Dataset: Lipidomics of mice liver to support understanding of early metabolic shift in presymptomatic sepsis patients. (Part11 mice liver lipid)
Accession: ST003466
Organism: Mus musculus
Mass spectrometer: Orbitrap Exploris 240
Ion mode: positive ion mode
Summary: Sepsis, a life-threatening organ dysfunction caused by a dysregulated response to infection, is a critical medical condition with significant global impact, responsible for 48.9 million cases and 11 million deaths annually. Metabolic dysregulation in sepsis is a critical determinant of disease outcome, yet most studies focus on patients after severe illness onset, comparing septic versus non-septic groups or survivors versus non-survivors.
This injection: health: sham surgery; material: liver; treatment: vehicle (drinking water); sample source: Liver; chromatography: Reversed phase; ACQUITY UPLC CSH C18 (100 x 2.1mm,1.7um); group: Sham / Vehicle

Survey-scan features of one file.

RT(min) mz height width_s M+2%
13.40 662.572 2.0e6 9 -
13.49 984.237 6.3e6 4 85
13.49 1041.299 2.6e6 4 54
13.49 1040.299 2.4e6 4 -
13.49 1012.267 2.0e6 4 82
13.52 548.504 1.8e6 7 10
13.53 924.270 5.0e6 4 75
13.54 686.572 5.2e6 4 -
13.54 691.527 5.1e6 4 -
13.54 708.511 2.9e6 39 -
13.54 707.501 2.8e6 4 -
13.57 966.317 3.3e7 3 85
13.57 1022.379 1.9e6 3 77
13.58 982.257 2.4e6 4 -
13.58 983.258 2.4e6 3 -
13.61 1146.326 1.8e8 3 -
13.61 813.684 7.5e7 4 16
13.61 835.666 1.5e7 4 16
13.61 1202.388 1.5e7 3 -
13.61 202.078 9.3e6 4 -
13.61 1174.356 8.3e6 3 -
13.61 1188.365 4.1e6 3 93
13.61 203.086 2.3e6 3 -
13.61 851.639 2.0e6 3 33
13.61 1168.258 1.9e6 3 49
13.62 1175.358 1.0e7 3 59
13.62 809.651 8.0e6 3 13
13.63 787.669 4.4e7 4 14
13.64 758.222 8.9e6 4 57
13.64 816.648 3.4e6 6 14
13.64 925.270 2.2e6 4 -
13.64 924.270 2.1e6 5 -
13.65 591.496 1.3e7 4 8
13.65 607.470 4.7e6 4 14
13.65 1160.003 4.3e6 3 36
13.65 586.541 3.0e6 4 -
13.65 551.503 2.4e6 4 -
13.71 617.512 1.9e7 4 10
13.71 612.556 1.8e7 4 9
13.71 633.486 6.8e6 4 14
13.71 1212.034 4.1e6 3 35
13.71 640.584 3.0e6 7 12
13.71 654.603 2.7e6 4 12
13.72 680.480 1.9e6 54 -
13.72 577.519 1.8e6 4 -
13.73 662.572 1.6e7 4 11
13.73 667.527 1.4e7 4 12
13.73 683.501 5.5e6 4 22
13.73 690.603 3.8e6 4 14
13.73 704.619 2.6e6 4 13
13.74 922.291 6.4e6 4 84
13.75 663.454 2.8e6 63 -
13.76 638.572 2.1e7 4 -
13.76 925.271 4.4e6 3 47
13.77 643.527 1.8e7 4 11
13.77 659.501 6.9e6 4 14
13.77 666.603 3.0e6 5 -
13.77 680.619 2.5e6 5 11
13.81 620.598 3.8e6 5 -
13.82 642.580 3.3e6 4 10
13.82 594.582 2.7e6 4 12
13.82 616.564 2.5e6 4 9
13.84 1176.210 2.2e6 5 -
13.84 810.682 2.1e6 4 18
13.84 832.663 2.1e6 4 14
13.84 1236.177 2.0e6 7 -
13.86 664.588 7.2e6 4 -
13.86 669.543 5.5e6 4 11
13.86 784.666 2.8e6 4 14
13.86 806.648 2.6e6 4 15
13.86 685.517 2.5e6 4 14
13.87 1026.193 4.1e6 3 96
13.89 646.613 7.7e6 5 12
13.89 668.595 6.4e6 5 11
13.89 719.703 2.9e6 4 -
13.89 628.603 1.9e6 4 -
13.91 620.598 4.4e6 4 11
13.91 642.580 4.0e6 4 11
13.94 1220.345 1.1e8 3 -
13.94 736.543 1.2e7 64 15
13.94 1276.408 1.1e7 3 -
13.94 202.078 5.9e6 4 -
13.94 1249.376 5.6e6 4 77
13.94 1248.374 4.1e6 4 -
13.94 1262.382 2.6e6 4 102
13.94 1075.288 1.9e6 5 47
13.95 801.684 8.9e6 5 17
13.96 269.226 2.3e6 4 -
13.97 1040.336 2.7e7 3 91
13.97 1098.398 2.1e6 3 31
13.97 1096.398 1.9e6 3 -
14.02 1176.210 6.0e6 4 -
14.02 1232.272 2.2e6 4 -
14.08 269.226 2.8e6 4 -
14.10 634.614 2.5e6 4 11
14.10 656.596 2.3e6 4 14
14.11 1116.243 4.5e6 4 105
14.12 997.310 3.5e6 3 56
14.12 996.309 3.5e6 3 -
14.16 1176.210 3.2e6 4 -
14.17 832.240 3.3e6 4 65
14.18 966.226 2.4e6 3 81
14.20 1337.400 2.7e6 4 69
14.21 1294.364 7.3e7 3 -
14.21 1350.426 7.9e6 4 -
14.21 202.078 2.9e6 5 -
14.21 1322.394 2.9e6 4 -
14.21 1336.398 1.9e6 5 -
14.22 815.700 1.2e7 5 18
14.25 619.527 2.1e7 4 9
14.25 614.572 9.3e6 4 9
14.25 1216.065 8.0e6 3 34
14.25 635.501 6.5e6 4 13
14.25 579.535 5.8e6 4 9
14.25 656.620 1.8e6 4 16
14.25 642.603 1.8e6 4 9
14.27 647.459 4.2e6 5 11
14.30 1114.354 1.7e7 3 101
14.30 645.543 2.7e6 4 9
14.30 640.588 2.0e6 5 -
14.30 671.559 1.9e6 4 15
14.31 666.603 1.9e6 4 21
14.32 772.624 2.8e6 4 18
14.32 786.640 1.9e6 5 16
14.33 744.592 9.3e6 4 15
14.33 749.548 6.2e6 3 17
14.33 765.522 2.7e6 3 20
14.33 800.655 2.6e6 4 22
14.33 727.566 1.8e6 4 18
14.37 648.629 3.8e7 3 11
14.37 670.611 2.6e7 5 12
14.37 721.718 1.5e7 3 14
14.37 630.618 1.0e7 4 11
14.37 686.585 3.9e6 5 16
14.37 707.704 2.6e6 3 14
14.40 622.613 1.4e7 4 10
14.40 644.595 1.1e7 5 11
14.40 695.703 5.9e6 4 11
14.40 604.603 4.9e6 4 9
14.45 1368.384 4.4e7 4 -
14.45 1424.446 5.3e6 4 -
14.45 1070.328 2.5e6 3 91
14.45 1396.410 1.9e6 4 -
14.57 269.226 8.3e7 4 2
14.57 213.164 1.8e6 4 -
14.59 1188.373 1.1e7 3 -
14.59 1244.436 2.5e6 4 109
14.66 658.611 3.6e6 4 12
14.66 636.629 3.3e6 4 11
14.67 1442.402 2.5e7 3 -
14.76 647.559 9.6e6 5 9
14.76 642.603 4.5e6 3 9
14.77 663.533 3.3e6 5 17
14.84 1262.393 7.0e6 3 -
14.89 650.645 5.1e6 5 11
14.89 672.627 4.7e6 5 12
14.93 737.546 3.0e6 22 19
14.94 772.685 1.5e7 22 16
14.94 699.596 1.3e7 7 14
14.94 721.578 9.7e6 8 14
15.07 1337.412 6.2e6 3 74
15.07 840.686 5.4e6 4 22
15.07 1336.411 4.4e6 4 -
15.08 812.655 2.6e7 4 18
15.08 817.610 1.3e7 4 19
15.08 868.717 9.5e6 4 21
15.08 854.702 5.0e6 4 20
15.08 833.584 4.9e6 5 25
15.08 795.628 2.6e6 4 17
15.14 269.226 2.1e6 4 -
15.19 1440.991 2.4e6 5 45
15.20 758.670 2.8e6 7 10
15.21 1467.006 1.8e7 4 44
15.21 1471.960 3.0e6 4 42
15.21 1449.980 2.5e6 4 45
15.21 744.653 2.4e6 7 -
15.28 1411.431 3.7e6 4 85
15.28 1410.430 2.6e6 4 -
15.40 992.771 1.8e6 4 31
15.45 1469.022 4.2e6 5 42
15.47 1485.450 2.0e6 3 93
15.58 868.739 7.1e6 5 22
15.58 873.694 4.1e6 5 18
15.58 889.668 2.9e6 5 25
15.59 924.800 2.6e6 7 28
15.61 918.755 4.3e6 10 -
15.61 915.684 3.6e6 7 24
15.61 923.710 2.1e6 11 -
15.61 939.684 1.8e6 10 -
15.62 894.754 1.2e7 6 26
15.62 899.710 5.4e6 7 21
15.62 950.817 5.0e6 6 25
15.62 936.801 2.1e6 7 29
15.63 922.785 2.4e6 7 -
15.64 944.770 2.4e7 4 24
15.64 949.726 9.9e6 4 19
15.64 1000.833 7.7e6 4 28
15.64 965.699 7.5e6 4 31
15.64 972.801 4.7e6 4 -
15.64 986.817 4.2e6 4 29
